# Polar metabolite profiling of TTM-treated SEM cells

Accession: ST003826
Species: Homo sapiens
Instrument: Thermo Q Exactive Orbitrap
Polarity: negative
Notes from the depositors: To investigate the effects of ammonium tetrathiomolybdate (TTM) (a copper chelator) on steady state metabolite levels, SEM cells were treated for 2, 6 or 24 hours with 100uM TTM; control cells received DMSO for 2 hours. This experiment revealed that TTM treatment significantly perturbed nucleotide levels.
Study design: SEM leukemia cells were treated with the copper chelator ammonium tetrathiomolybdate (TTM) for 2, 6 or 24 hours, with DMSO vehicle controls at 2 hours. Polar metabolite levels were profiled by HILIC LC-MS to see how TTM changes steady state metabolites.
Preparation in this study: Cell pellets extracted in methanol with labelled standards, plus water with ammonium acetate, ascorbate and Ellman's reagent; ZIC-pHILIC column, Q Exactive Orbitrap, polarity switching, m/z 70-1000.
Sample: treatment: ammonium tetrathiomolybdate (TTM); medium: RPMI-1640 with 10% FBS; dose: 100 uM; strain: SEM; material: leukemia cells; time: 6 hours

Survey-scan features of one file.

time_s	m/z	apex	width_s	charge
236	94.996	3.3e6	54	-
236	257.948	2.9e6	8	-
236	395.021	2.3e6	8	-
236	394.754	2.3e6	9	-
237	139.023	2.4e6	25	-
237	259.962	2.3e6	16	-
237	218.989	2.1e6	23	-
238	228.007	2.4e6	28	-
238	305.978	2.1e6	17	-
239	141.985	2.2e6	17	-
241	75.009	2.3e6	16	-
241	105.022	1.9e6	15	-
243	229.015	3.0e6	42	-
243	215.987	2.6e6	25	-
243	233.986	2.2e6	21	-
245	490.191	2.3e6	11	-
247	212.017	3.2e6	30	-
247	261.989	2.8e6	13	-
247	178.987	2.7e6	24	-
249	812.921	3.6e6	20	-
249	156.996	2.9e6	8	-
249	228.007	2.3e6	13	-
252	153.988	3.5e6	62	-
253	207.982	3.1e6	82	-
253	241.974	2.4e6	22	-
253	490.158	2.1e6	9	-
254	139.023	3.4e6	52	-
254	235.977	3.4e6	51	-
255	194.011	2.3e6	8	-
257	173.006	3.0e6	26	-
257	91.731	2.0e6	49	-
259	168.045	3.5e6	45	-
260	140.990	2.3e6	47	-
262	230.994	2.9e6	28	-
263	178.986	2.3e6	11	-
263	286.971	2.2e6	9	-
264	78.905	2.2e6	63	-
266	243.990	2.5e6	13	-
268	198.985	2.4e6	10	-
269	188.983	3.5e6	30	-
269	246.984	3.4e6	47	-
269	233.976	3.1e6	79	-
270	88.105	3.6e6	67	-
271	171.996	2.6e6	10	-
272	156.001	3.2e6	14	-
274	243.984	3.0e6	15	-
274	394.915	2.8e6	9	-
275	178.986	2.7e6	18	-
279	305.978	3.3e6	8	-
279	173.006	3.3e6	17	-
280	184.022	3.2e6	65	-
280	258.093	2.9e6	13	-
282	395.941	3.6e6	18	-
283	427.938	2.2e6	13	-
285	88.106	3.4e6	30	-
285	226.008	3.1e6	78	-
286	88.107	2.6e6	40	-
287	154.003	3.6e6	11	-
287	189.979	3.2e6	60	-
287	138.968	2.8e6	7	-
287	78.905	2.3e6	24	-
289	262.982	2.9e6	10	-
289	156.001	2.6e6	17	-
290	261.989	3.1e6	17	-
290	91.731	2.6e6	18	-
292	232.985	3.7e6	14	-
292	168.045	2.6e6	18	-
292	228.007	2.4e6	8	-
293	246.984	2.6e6	14	-
293	188.983	2.3e6	8	-
293	198.986	2.1e6	9	-
293	233.986	1.9e6	14	-
294	395.176	3.3e6	15	-
294	159.985	3.2e6	10	-
295	173.006	2.6e6	21	-
295	218.989	2.0e6	11	-
297	167.035	3.1e6	9	-
297	305.978	1.7e6	10	-
298	178.986	2.6e6	9	-
299	126.986	2.9e6	21	-
299	148.994	2.8e6	53	-
299	269.030	2.6e6	9	-
299	138.968	1.5e6	7	-
300	138.002	2.1e6	22	-
300	88.105	1.6e6	26	-
302	129.019	2.1e6	15	-
302	199.022	2.0e6	17	-
302	258.091	1.8e6	6	-
302	168.030	1.6e6	8	-
303	335.016	1.7e6	8	-
303	246.023	1.7e6	26	-
306	80.965	3.0e6	18	-
306	316.039	2.0e6	16	-
306	167.004	1.7e6	8	-
306	155.976	1.5e6	18	-
306	188.983	1.3e6	13	-
306	116.035	1.2e6	7	-
307	416.946	2.5e6	60	-
307	198.001	2.0e6	24	-
307	214.994	1.3e6	21	-
